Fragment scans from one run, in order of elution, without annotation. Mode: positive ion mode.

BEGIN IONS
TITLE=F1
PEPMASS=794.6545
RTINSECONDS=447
117.092 60
175.132 51
211.240 53
232.904 49
251.143 51
253.173 49
254.989 49
269.171 49
337.101 100
365.136 73
481.269 49
564.370 56
576.818 64
603.399 47
679.983 60
790.631 78
791.570 58
792.615 51
END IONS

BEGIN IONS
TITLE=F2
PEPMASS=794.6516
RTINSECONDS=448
95.091 28
173.146 34
199.037 32
201.115 23
216.114 28
231.197 26
293.198 31
337.098 43
423.216 25
425.276 30
474.383 24
481.277 100
482.288 34
485.279 24
501.335 24
535.379 24
717.499 25
790.615 52
END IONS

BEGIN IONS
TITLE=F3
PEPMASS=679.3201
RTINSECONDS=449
105.034 2
149.078 2
197.132 2
207.129 2
225.158 2
227.126 2
244.132 2
276.245 2
337.105 47
338.104 16
364.388 2
365.136 100
366.138 33
367.141 7
411.249 2
543.312 2
673.983 2
677.439 3
END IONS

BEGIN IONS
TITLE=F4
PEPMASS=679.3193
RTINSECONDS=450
109.063 2
139.979 2
179.013 3
225.070 2
231.214 2
243.210 2
254.044 3
282.896 2
337.105 38
337.187 2
338.106 10
339.106 4
339.282 2
356.769 3
365.136 100
366.138 25
367.143 8
550.920 2
END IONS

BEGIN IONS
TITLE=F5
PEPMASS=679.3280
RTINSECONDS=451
119.086 2
163.072 1
201.107 1
222.141 1
311.038 1
337.104 47
337.210 1
338.108 13
365.135 100
366.137 24
367.138 5
368.345 1
435.222 1
545.139 1
561.771 1
666.878 1
676.503 1
676.543 1
END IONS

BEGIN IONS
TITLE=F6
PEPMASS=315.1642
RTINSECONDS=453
97.100 6
105.033 34
149.059 100
150.061 28
155.082 6
165.123 9
192.183 8
201.002 8
233.220 7
313.100 7
313.202 7
313.280 5
END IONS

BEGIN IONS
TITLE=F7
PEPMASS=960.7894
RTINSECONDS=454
121.101 8
123.116 8
131.074 9
195.063 10
197.154 9
209.096 11
229.196 9
235.155 11
309.276 100
309.326 10
310.280 21
397.226 10
418.347 9
565.353 10
612.694 9
943.655 17
944.645 9
958.658 11
END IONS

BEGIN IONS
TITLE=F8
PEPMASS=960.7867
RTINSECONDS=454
121.101 9
267.187 11
273.318 9
291.193 9
309.278 100
310.281 28
365.987 9
447.133 12
467.346 9
566.716 9
631.438 9
649.020 9
659.470 9
710.900 10
876.851 9
916.957 9
943.644 10
958.790 9
END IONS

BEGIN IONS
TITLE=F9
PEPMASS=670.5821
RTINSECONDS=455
110.103 10
123.125 11
137.092 9
149.055 10
163.072 15
195.171 8
249.128 9
267.070 8
283.264 100
284.265 27
359.274 9
373.199 9
397.214 11
445.230 8
523.353 9
609.456 8
650.459 10
653.485 31
END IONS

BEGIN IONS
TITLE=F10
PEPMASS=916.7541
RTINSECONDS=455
133.086 14
247.932 15
256.969 10
309.279 100
310.281 37
311.286 14
312.351 10
321.928 10
433.942 17
436.950 13
453.949 16
565.962 12
657.973 12
677.980 33
789.986 42
790.994 12
899.637 16
900.619 10
END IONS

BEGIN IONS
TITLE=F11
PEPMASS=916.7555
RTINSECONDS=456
221.076 6
229.919 6
250.913 7
257.944 8
299.934 10
309.279 100
310.280 29
321.930 15
339.931 9
353.310 7
453.949 9
566.952 7
677.979 23
718.357 8
789.992 17
863.053 7
899.622 16
900.622 8
END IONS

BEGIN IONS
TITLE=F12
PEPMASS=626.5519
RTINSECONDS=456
91.023 10
109.103 8
115.055 8
133.087 16
167.050 10
210.138 8
231.166 8
267.174 8
283.153 7
283.260 100
284.266 21
285.278 11
295.207 8
415.333 11
418.249 8
545.394 11
609.452 31
610.461 9
END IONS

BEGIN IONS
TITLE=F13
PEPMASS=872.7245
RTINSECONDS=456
111.122 6
133.084 6
147.113 6
151.102 8
219.215 6
231.141 6
251.162 7
309.279 100
310.282 33
434.081 6
521.349 6
595.324 6
657.536 6
835.601 6
855.604 18
856.610 17
859.562 6
869.478 6
END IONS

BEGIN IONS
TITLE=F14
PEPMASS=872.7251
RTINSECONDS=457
97.065 6
121.099 6
151.082 7
163.078 6
177.119 7
178.110 6
187.156 9
227.130 12
253.066 7
283.271 6
309.277 100
310.282 26
323.296 7
399.043 6
414.452 7
443.352 7
831.915 6
855.607 15
END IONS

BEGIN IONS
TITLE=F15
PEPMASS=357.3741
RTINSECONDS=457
105.033 42
111.116 8
135.116 8
163.075 100
163.146 10
167.141 12
169.193 9
181.157 15
195.173 9
213.185 9
221.223 9
223.205 10
227.202 8
237.222 11
247.238 13
303.302 24
321.314 34
322.322 11
END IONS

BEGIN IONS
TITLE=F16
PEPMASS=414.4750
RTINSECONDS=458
109.065 3
110.976 3
117.091 7
119.084 3
172.122 3
214.187 4
294.220 3
312.077 4
313.200 3
366.419 3
377.266 3
378.407 6
379.408 6
394.366 4
396.420 100
397.422 15
398.434 5
399.360 4
END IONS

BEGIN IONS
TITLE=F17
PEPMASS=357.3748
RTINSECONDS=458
95.082 4
105.033 43
110.997 4
135.114 6
136.992 4
138.139 4
163.075 100
164.080 4
181.157 5
219.206 5
227.199 5
233.227 6
251.237 6
303.247 4
321.316 11
327.251 4
331.216 5
355.272 10
END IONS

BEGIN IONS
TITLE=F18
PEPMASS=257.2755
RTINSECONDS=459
101.064 35
103.075 85
105.032 46
112.118 36
117.092 100
121.103 38
125.094 47
131.106 74
135.113 46
139.109 42
145.120 67
163.074 73
163.147 35
167.143 52
173.154 39
191.164 56
201.188 43
237.222 34
END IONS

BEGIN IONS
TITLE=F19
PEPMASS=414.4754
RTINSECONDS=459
95.087 4
97.102 3
109.101 5
123.119 2
125.060 2
175.131 6
219.212 2
239.128 7
352.394 4
353.397 2
362.386 2
366.406 4
378.407 9
395.417 2
396.420 100
397.423 29
398.427 4
399.353 4
END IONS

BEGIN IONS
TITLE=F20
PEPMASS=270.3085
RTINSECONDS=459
109.065 100
149.053 81
167.181 88
184.162 92
252.131 77
268.158 62
END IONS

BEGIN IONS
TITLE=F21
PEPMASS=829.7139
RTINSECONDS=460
101.097 15
115.112 59
117.091 15
159.134 20
173.153 100
174.156 25
175.133 20
191.163 15
214.155 15
231.193 81
232.197 23
233.173 26
289.236 39
291.210 27
309.275 28
347.274 16
348.271 14
523.389 15
END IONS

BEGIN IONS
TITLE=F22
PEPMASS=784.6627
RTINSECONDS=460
96.994 8
133.087 9
135.114 7
149.112 10
184.068 8
233.056 8
309.278 100
310.280 43
313.117 8
359.331 9
441.369 8
449.245 8
619.455 11
715.519 9
767.553 19
768.569 10
781.639 11
782.478 13
END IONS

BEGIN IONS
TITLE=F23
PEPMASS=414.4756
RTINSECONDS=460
95.087 3
108.085 3
109.101 4
115.113 4
117.089 9
174.157 4
175.069 3
175.132 3
233.173 6
239.119 4
352.392 4
366.404 5
378.407 11
396.420 100
397.313 3
397.424 23
398.427 10
411.369 4
END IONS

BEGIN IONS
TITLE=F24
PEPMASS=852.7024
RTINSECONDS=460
115.111 22
117.118 15
121.064 17
167.099 14
182.134 15
196.122 14
231.223 14
277.197 17
313.283 14
365.126 14
413.299 17
414.433 17
487.366 15
528.373 17
679.452 21
848.660 100
849.659 64
850.670 37
END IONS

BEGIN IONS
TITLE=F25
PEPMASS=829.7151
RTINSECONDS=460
115.110 40
116.113 10
117.091 22
173.153 100
174.156 14
175.133 31
231.166 9
231.194 71
232.195 16
233.171 11
233.200 8
243.176 13
289.235 37
291.217 20
292.218 9
307.243 11
347.278 10
367.271 8
END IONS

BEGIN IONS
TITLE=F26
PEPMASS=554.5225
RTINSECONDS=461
87.041 9
133.083 13
173.151 13
177.112 13
244.244 9
265.162 15
283.171 10
299.297 13
300.302 14
327.200 12
328.204 11
343.320 12
363.253 9
401.736 9
409.339 9
537.345 9
537.435 100
538.439 25
END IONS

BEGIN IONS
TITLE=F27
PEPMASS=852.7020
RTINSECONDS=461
173.152 45
209.110 26
289.242 33
365.140 31
389.278 27
444.370 25
448.292 33
505.326 25
509.345 26
537.345 31
563.373 29
704.658 28
831.629 28
848.663 71
849.655 100
850.004 26
850.570 26
850.674 47
END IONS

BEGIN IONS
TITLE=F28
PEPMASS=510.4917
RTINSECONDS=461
133.086 12
134.088 5
177.111 8
215.959 5
221.137 10
265.161 6
283.174 14
285.175 4
299.291 6
311.171 5
343.320 8
405.358 8
426.248 5
449.386 5
454.295 5
493.410 100
494.413 30
495.413 10
END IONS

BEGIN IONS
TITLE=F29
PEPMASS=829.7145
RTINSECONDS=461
115.111 49
117.091 18
173.122 7
173.153 100
174.157 16
175.133 28
217.179 9
231.193 89
232.197 16
233.170 21
289.238 21
290.239 12
291.217 15
309.278 13
347.276 16
405.322 19
463.360 12
465.358 8
END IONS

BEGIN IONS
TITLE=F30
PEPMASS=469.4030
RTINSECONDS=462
117.066 14
127.956 15
133.086 14
147.033 17
201.172 13
239.151 51
240.155 21
245.224 14
299.306 24
337.121 16
407.126 20
421.353 17
449.381 100
450.383 87
451.353 23
452.521 14
453.336 35
467.544 15
END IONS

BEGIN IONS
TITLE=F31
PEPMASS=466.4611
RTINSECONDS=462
125.134 4
133.085 14
134.089 5
141.163 4
147.118 4
157.083 4
177.110 19
178.113 4
211.240 5
239.148 34
240.149 5
299.291 12
343.321 6
405.359 4
448.364 3
449.383 100
450.387 38
451.387 10
END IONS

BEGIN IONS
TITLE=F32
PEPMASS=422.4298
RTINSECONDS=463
125.096 2
133.087 13
135.100 2
177.111 9
178.114 3
195.122 48
196.125 6
197.126 2
211.240 3
242.117 2
299.292 6
300.302 2
317.302 2
337.108 3
403.317 3
405.357 100
406.361 24
407.364 5
END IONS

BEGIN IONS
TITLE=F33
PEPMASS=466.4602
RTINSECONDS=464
113.127 9
133.089 12
134.094 7
155.131 8
175.153 10
177.114 8
187.156 8
218.194 9
222.142 13
239.147 67
240.021 8
240.158 14
299.337 8
343.316 9
390.338 8
449.384 100
450.386 28
451.387 15
END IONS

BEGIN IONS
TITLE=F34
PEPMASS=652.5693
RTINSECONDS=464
95.085 3
112.053 3
159.116 3
178.115 3
233.083 3
309.279 30
310.279 5
311.294 3
337.030 3
337.104 100
337.205 3
338.106 27
339.110 11
397.333 3
415.229 4
495.383 3
616.376 3
635.468 12
END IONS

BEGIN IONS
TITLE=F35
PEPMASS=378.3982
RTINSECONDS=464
113.135 4
127.149 8
131.088 5
133.085 22
151.096 100
152.099 8
153.095 4
169.195 5
211.241 8
212.250 6
260.139 5
299.296 15
335.291 5
339.183 4
357.306 6
361.330 71
362.333 14
363.335 7
END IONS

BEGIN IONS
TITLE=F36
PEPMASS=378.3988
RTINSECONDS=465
107.071 5
111.117 5
133.086 22
134.124 3
149.061 3
151.096 100
152.098 5
153.099 3
155.178 5
168.999 3
192.106 3
211.237 6
212.249 4
267.106 4
299.295 7
317.309 3
361.331 67
362.331 18
END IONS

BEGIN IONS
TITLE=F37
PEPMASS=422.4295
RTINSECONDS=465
107.067 6
133.087 19
134.088 5
150.989 4
151.094 5
177.113 17
178.114 4
195.122 59
196.125 7
225.157 4
251.181 4
299.295 7
320.756 4
377.322 4
405.357 100
406.361 23
407.356 4
407.370 4
END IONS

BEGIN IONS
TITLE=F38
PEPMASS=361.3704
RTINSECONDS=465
105.033 32
105.062 3
106.038 4
109.063 3
123.078 3
123.118 3
126.126 3
133.084 6
143.166 3
151.095 16
155.179 3
163.075 100
164.079 18
203.179 3
211.240 3
219.177 3
331.216 3
359.263 3
END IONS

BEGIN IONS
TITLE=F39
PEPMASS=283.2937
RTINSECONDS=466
95.084 31
97.101 25
107.085 31
109.101 32
111.080 29
111.117 30
121.101 26
123.119 25
129.090 26
135.116 66
139.110 24
149.132 43
163.147 43
178.166 30
191.178 39
195.176 33
247.243 100
265.252 92
END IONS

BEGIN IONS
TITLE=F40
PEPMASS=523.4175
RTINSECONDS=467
107.085 37
181.196 32
211.091 56
215.124 32
247.240 38
265.162 34
301.211 31
309.278 81
310.282 63
315.281 31
316.302 50
325.222 43
337.096 32
387.237 35
503.392 47
508.420 50
521.222 49
521.343 100
END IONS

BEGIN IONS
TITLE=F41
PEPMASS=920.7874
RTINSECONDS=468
229.922 30
238.954 26
247.932 23
249.931 25
320.926 22
321.927 36
337.109 23
342.917 32
433.942 41
451.955 23
453.949 27
545.957 34
563.956 23
563.988 23
565.961 51
677.976 100
678.974 34
789.988 94
END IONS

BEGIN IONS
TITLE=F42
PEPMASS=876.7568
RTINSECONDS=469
95.050 51
165.075 54
191.035 51
191.110 54
227.127 57
261.228 54
268.055 62
317.173 65
328.752 54
358.335 54
419.307 78
469.356 59
529.357 65
565.387 54
792.040 65
818.989 54
823.673 57
859.638 100
END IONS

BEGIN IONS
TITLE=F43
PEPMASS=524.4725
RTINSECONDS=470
133.081 12
133.101 13
141.115 11
183.104 15
183.176 10
193.160 14
205.190 13
283.169 18
284.191 11
479.391 16
486.392 12
489.374 15
510.318 12
510.934 11
520.864 11
521.346 100
522.212 15
522.349 40
END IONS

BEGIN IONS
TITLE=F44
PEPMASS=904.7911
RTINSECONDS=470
115.107 51
117.091 62
131.083 53
137.068 67
159.136 51
173.154 87
231.194 100
233.180 100
267.066 51
283.264 51
289.237 82
290.250 53
405.322 64
603.350 51
613.447 51
658.470 53
887.718 78
903.144 51
END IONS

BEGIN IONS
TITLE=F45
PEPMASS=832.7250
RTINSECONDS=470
133.088 28
173.154 30
177.116 28
231.197 34
241.199 51
269.717 44
301.218 29
314.320 34
320.246 32
337.101 32
353.248 34
406.324 56
464.364 28
521.350 27
523.368 51
815.608 100
816.604 36
830.545 29
END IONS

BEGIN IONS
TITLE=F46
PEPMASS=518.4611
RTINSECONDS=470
97.101 9
125.096 6
176.041 4
177.090 4
227.127 59
228.132 8
243.125 7
245.137 43
246.142 8
313.275 33
314.278 14
359.229 4
361.165 4
481.358 16
482.350 5
483.367 100
484.371 32
485.370 12
END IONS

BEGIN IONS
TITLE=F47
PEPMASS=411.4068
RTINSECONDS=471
91.054 22
109.103 27
119.092 22
121.098 22
130.969 24
145.099 20
162.971 21
167.017 20
196.128 28
285.266 22
288.154 26
363.199 23
364.418 21
365.206 25
378.317 21
378.402 22
394.334 33
396.416 100
END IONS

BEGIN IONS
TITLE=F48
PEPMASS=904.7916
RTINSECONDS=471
115.111 54
116.117 15
135.122 15
173.152 100
174.155 21
175.133 39
189.150 27
227.134 17
231.194 93
249.205 19
289.236 45
291.215 18
309.221 23
347.277 31
463.363 27
887.663 80
888.669 31
902.640 30
END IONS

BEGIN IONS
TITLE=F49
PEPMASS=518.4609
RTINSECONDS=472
97.100 10
108.085 7
119.088 6
125.097 12
154.130 6
167.101 6
171.101 12
227.099 6
227.128 81
228.128 7
243.148 7
245.138 41
246.140 13
313.272 32
314.280 14
392.359 7
483.367 100
484.375 32
END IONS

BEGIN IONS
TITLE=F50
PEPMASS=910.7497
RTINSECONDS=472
105.032 25
196.144 30
213.111 24
272.159 26
279.190 25
283.256 25
293.116 27
332.247 24
347.283 35
351.151 32
365.134 25
435.343 27
445.284 28
869.478 25
889.686 27
905.697 25
906.699 100
907.694 83
END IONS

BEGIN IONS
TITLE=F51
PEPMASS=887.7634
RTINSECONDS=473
115.111 35
116.113 10
117.093 17
159.138 10
173.153 100
174.157 14
175.135 12
231.195 60
232.198 14
233.174 23
249.206 17
289.237 21
291.223 14
305.238 10
337.103 10
347.276 30
405.320 13
407.301 10
END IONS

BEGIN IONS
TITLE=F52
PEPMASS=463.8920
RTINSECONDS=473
115.112 19
173.154 27
185.133 15
214.156 16
243.181 17
269.717 20
272.198 18
289.236 19
330.244 12
359.253 15
369.273 14
405.211 16
452.854 32
453.354 25
454.346 11
455.328 100
455.829 35
456.336 11
END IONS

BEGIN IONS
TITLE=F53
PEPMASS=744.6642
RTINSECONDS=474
115.111 14
133.085 20
173.154 32
175.131 11
177.111 18
231.196 12
233.175 14
243.173 13
265.165 11
269.280 13
269.716 15
313.307 24
337.102 13
354.220 10
357.335 19
727.559 100
728.559 33
729.563 13
END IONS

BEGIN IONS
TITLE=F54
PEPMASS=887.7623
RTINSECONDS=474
115.111 31
116.114 11
117.090 14
173.153 100
174.155 12
189.144 5
231.194 76
232.199 22
233.180 9
249.208 7
289.236 20
290.239 5
298.749 5
347.279 5
405.322 5
405.333 6
884.645 5
885.573 5
END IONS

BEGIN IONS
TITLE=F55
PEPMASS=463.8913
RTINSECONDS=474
115.112 18
117.092 13
173.153 52
214.153 53
231.191 36
243.175 21
272.196 19
272.700 17
301.219 21
330.250 13
347.279 19
446.374 20
452.849 27
453.353 49
453.853 16
454.361 16
455.327 100
455.829 54
END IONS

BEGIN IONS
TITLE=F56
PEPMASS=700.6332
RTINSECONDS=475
133.085 19
177.112 18
221.138 9
265.164 10
309.194 7
313.311 21
353.216 9
357.334 10
385.211 4
397.239 6
415.253 6
445.395 4
459.277 7
460.272 5
551.445 5
683.529 100
684.531 47
685.542 9
END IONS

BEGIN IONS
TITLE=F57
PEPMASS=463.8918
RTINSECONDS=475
115.111 34
173.153 49
175.131 17
214.149 17
231.195 19
243.176 33
269.710 11
272.198 12
289.240 24
383.308 14
413.382 15
445.370 12
452.848 23
453.346 25
453.856 12
455.329 100
455.828 40
456.838 11
END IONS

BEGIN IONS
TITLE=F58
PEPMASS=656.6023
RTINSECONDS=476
117.090 4
133.085 10
161.116 3
177.111 18
221.138 11
225.260 3
265.166 5
266.166 4
283.176 3
309.188 8
313.311 9
314.315 3
327.198 3
357.338 5
415.254 10
639.503 100
640.509 35
641.509 10
END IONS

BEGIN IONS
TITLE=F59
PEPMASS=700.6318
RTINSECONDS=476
105.032 22
117.091 24
126.092 24
133.084 22
163.069 39
164.072 23
177.113 30
221.138 23
265.146 23
313.309 28
338.104 26
357.341 29
427.723 23
431.227 26
460.272 27
683.525 100
684.539 77
698.492 23
END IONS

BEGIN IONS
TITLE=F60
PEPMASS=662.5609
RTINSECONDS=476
145.122 94
186.105 35
212.077 40
243.186 52
261.122 40
279.170 37
289.239 80
329.763 42
345.226 37
352.994 35
359.346 54
361.316 35
386.220 37
642.518 48
649.531 77
659.541 100
660.544 54
660.712 37
END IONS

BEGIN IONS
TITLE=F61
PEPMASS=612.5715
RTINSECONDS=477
133.086 9
177.112 11
221.137 9
265.167 3
269.284 4
309.190 3
313.310 13
314.314 3
327.206 3
357.335 9
358.338 3
371.229 15
372.232 6
373.228 3
551.455 3
595.478 100
596.481 44
597.484 6
END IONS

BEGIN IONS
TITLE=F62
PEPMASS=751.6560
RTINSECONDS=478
108.083 37
115.107 94
117.087 83
152.152 41
157.124 50
173.154 100
175.134 44
205.142 39
231.196 66
234.179 47
298.742 39
337.102 39
365.136 91
371.248 39
481.324 37
743.075 44
748.460 47
749.538 46
END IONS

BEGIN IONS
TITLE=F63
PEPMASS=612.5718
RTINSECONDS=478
133.086 11
177.112 15
221.138 11
265.163 6
269.283 4
283.173 3
309.191 4
313.310 10
314.315 3
327.202 2
357.336 7
371.226 13
372.230 2
507.424 3
551.450 3
595.477 100
596.481 28
597.482 6
END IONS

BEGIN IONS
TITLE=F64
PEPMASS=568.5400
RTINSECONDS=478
117.091 2
133.085 8
134.088 2
177.111 12
221.138 7
225.257 5
265.163 5
269.284 3
313.309 11
327.201 18
328.205 4
357.337 9
358.341 3
463.397 3
507.426 3
551.452 100
552.456 35
553.460 6
END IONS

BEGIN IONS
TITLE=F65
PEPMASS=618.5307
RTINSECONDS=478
109.103 36
136.088 36
203.108 40
225.270 38
261.150 36
273.216 38
305.124 43
313.268 60
327.884 47
338.116 38
355.332 41
363.265 38
401.142 41
425.378 38
456.370 47
550.341 38
598.482 71
615.511 100
END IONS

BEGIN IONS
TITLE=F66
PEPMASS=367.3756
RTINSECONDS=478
105.068 3
107.085 3
133.101 11
145.100 7
147.115 3
157.101 3
158.097 3
159.116 6
173.130 3
213.162 3
215.174 3
243.104 4
247.240 4
259.239 4
261.254 3
271.241 4
283.235 3
365.134 100
END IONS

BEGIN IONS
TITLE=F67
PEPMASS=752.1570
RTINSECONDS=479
115.110 51
173.153 100
175.131 23
176.136 21
218.180 19
291.209 18
327.765 18
337.099 28
357.280 18
487.323 17
490.157 19
737.511 19
743.061 21
743.567 42
744.063 21
744.187 22
750.533 20
750.611 30
END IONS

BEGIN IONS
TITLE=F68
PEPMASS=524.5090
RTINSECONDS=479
133.086 10
134.089 2
177.112 11
195.124 2
221.137 3
239.145 3
269.283 3
283.176 24
284.177 3
285.176 2
313.309 11
314.311 3
357.336 4
358.340 2
507.426 100
508.428 38
509.430 7
510.428 2
END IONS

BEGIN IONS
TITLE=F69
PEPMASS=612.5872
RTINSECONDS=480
109.101 16
141.113 15
161.119 15
164.118 20
221.136 15
243.204 15
259.111 15
262.064 13
296.246 13
315.309 14
337.104 15
357.331 19
365.137 24
367.274 14
511.257 14
595.475 100
596.481 36
597.479 17
END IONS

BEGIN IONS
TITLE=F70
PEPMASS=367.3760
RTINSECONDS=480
91.054 2
105.070 3
115.057 3
118.077 3
131.081 2
133.096 3
147.123 2
155.040 2
159.116 4
160.118 2
163.076 2
173.127 2
213.161 2
243.097 4
247.242 3
259.236 3
365.136 100
365.208 2
END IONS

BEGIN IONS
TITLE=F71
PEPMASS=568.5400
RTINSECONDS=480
111.113 3
117.090 4
133.084 16
134.087 3
177.113 12
178.113 3
221.138 11
223.146 3
225.258 6
253.151 3
313.312 7
314.310 3
327.201 16
328.206 7
357.333 8
551.451 100
552.455 32
553.454 7
END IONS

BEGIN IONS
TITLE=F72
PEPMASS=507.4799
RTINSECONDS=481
97.099 15
117.087 15
127.149 17
133.086 80
141.160 13
177.112 100
195.123 26
221.140 25
225.258 14
234.156 15
269.282 20
283.175 92
284.181 29
313.310 40
314.315 17
357.335 23
463.396 24
505.354 15
END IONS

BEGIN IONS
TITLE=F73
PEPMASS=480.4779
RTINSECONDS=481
89.060 2
117.091 3
133.085 16
141.162 2
151.096 2
177.112 6
221.137 4
225.257 3
239.149 32
240.153 3
241.156 2
269.285 3
313.309 9
357.337 4
419.372 2
463.400 100
464.403 28
465.406 7
END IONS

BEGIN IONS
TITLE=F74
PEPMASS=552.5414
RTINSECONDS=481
115.110 25
133.086 36
135.111 22
189.169 27
221.140 24
261.208 31
286.247 26
313.313 61
355.134 25
357.333 26
365.090 22
365.132 23
376.197 27
391.218 28
397.337 23
507.427 100
508.426 27
510.403 22
END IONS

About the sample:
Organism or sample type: Homo sapiens
Instrument: maXis
Material: skin swab
Title: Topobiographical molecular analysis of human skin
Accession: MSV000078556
